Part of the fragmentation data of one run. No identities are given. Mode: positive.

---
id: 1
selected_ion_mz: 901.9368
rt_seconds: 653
moz: [578.521,600.511,601.519,602.518,602.623,603.533,604.538,628.530,884.743,884.780]
height: [89,74,479,999,91,314,618,62,57,204]

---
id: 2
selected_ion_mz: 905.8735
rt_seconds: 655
moz: [576.500,578.522,603.534,604.538,605.550,606.553,607.565,608.568,631.562,632.569]
height: [58,82,428,802,539,999,110,212,73,157]

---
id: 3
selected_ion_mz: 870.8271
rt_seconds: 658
moz: [573.493,575.500,579.540,580.540,581.540,582.544,583.548,597.490,599.502,870.823]
height: [30,17,14,85,192,264,168,19,26,999]

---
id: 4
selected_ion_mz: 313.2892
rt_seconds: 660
moz: [91.055,105.030,149.023,205.086,229.193,239.071,245.219,269.030,296.157,313.288]
height: [656,49,999,329,90,114,56,102,55,979]

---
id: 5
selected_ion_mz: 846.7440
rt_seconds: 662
moz: [547.470,549.487,551.492,573.488,575.508,601.518,759.573,829.727,829.883,846.753]
height: [84,173,13,147,127,77,12,36,13,999]

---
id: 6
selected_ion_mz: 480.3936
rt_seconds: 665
moz: [88.113,89.117,167.993,281.054,339.289,427.341,462.236,462.271,463.393,480.395]
height: [626,287,226,43,44,65,77,77,51,999]

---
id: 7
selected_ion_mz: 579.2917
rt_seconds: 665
moz: [301.141,579.290]
height: [999,158]

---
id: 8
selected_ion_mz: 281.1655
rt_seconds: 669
moz: [121.029,122.032,123.033,149.022,150.026,151.028,205.085,206.089,207.091,281.164]
height: [39,37,25,617,878,999,35,84,189,235]

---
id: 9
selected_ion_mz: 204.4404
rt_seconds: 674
moz: [103.954,123.081,127.956,143.995,149.026,151.074,169.088,169.965,186.995,187.127]
height: [131,241,561,99,151,201,429,999,644,162]

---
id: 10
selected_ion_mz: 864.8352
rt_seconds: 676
moz: [549.493,563.541,565.549,577.519,579.531,591.568,593.588,619.604,847.785,847.820]
height: [75,162,694,214,57,999,216,41,49,160]

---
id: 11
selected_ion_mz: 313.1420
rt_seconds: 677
moz: [88.110,91.055,105.028,149.022,205.087,226.988,269.032,269.072,281.244,313.145]
height: [69,729,80,999,325,41,108,36,78,504]

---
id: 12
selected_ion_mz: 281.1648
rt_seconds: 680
moz: [121.028,122.033,123.033,149.023,150.026,151.028,205.085,206.089,207.092,281.164]
height: [38,32,33,467,832,999,26,81,175,270]

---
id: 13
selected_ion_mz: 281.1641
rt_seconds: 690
moz: [121.028,122.032,123.034,149.023,150.026,151.029,205.086,206.088,207.091,281.165]
height: [33,32,26,569,825,999,44,78,185,240]

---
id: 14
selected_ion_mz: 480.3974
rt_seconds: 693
moz: [88.112,89.116,167.992,207.039,414.259,445.275,445.358,462.222,462.255,480.393]
height: [966,331,275,27,21,18,18,33,144,999]

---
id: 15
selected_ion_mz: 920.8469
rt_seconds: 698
moz: [257.229,367.332,369.351,535.466,575.500,621.604,623.571,647.577,647.623,920.842]
height: [11,14,42,11,12,19,581,107,11,999]

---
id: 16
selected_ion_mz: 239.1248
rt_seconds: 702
moz: [59.053,77.039,80.947,88.114,105.033,133.084,135.119,163.076,179.004,239.121]
height: [101,74,46,191,118,156,79,999,68,262]

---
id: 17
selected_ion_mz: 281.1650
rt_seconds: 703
moz: [121.029,122.031,123.033,149.023,150.026,151.029,205.085,206.089,207.091,281.166]
height: [32,24,29,589,801,999,33,65,209,210]

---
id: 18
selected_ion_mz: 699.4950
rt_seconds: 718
moz: [120.966,579.534,601.515,639.162,699.487]
height: [5,134,174,25,999]

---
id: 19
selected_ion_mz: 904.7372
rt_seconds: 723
moz: [577.517,602.527,603.536,604.535,605.547,606.556,607.562,631.566,887.809,904.733]
height: [32,23,267,130,503,17,31,51,27,999]

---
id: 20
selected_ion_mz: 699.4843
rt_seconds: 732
moz: [120.967,579.535,601.518,639.165,697.265,699.489]
height: [7,150,193,22,7,999]

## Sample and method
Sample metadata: method: positive mode QTOF; run type: pooled QC
Project: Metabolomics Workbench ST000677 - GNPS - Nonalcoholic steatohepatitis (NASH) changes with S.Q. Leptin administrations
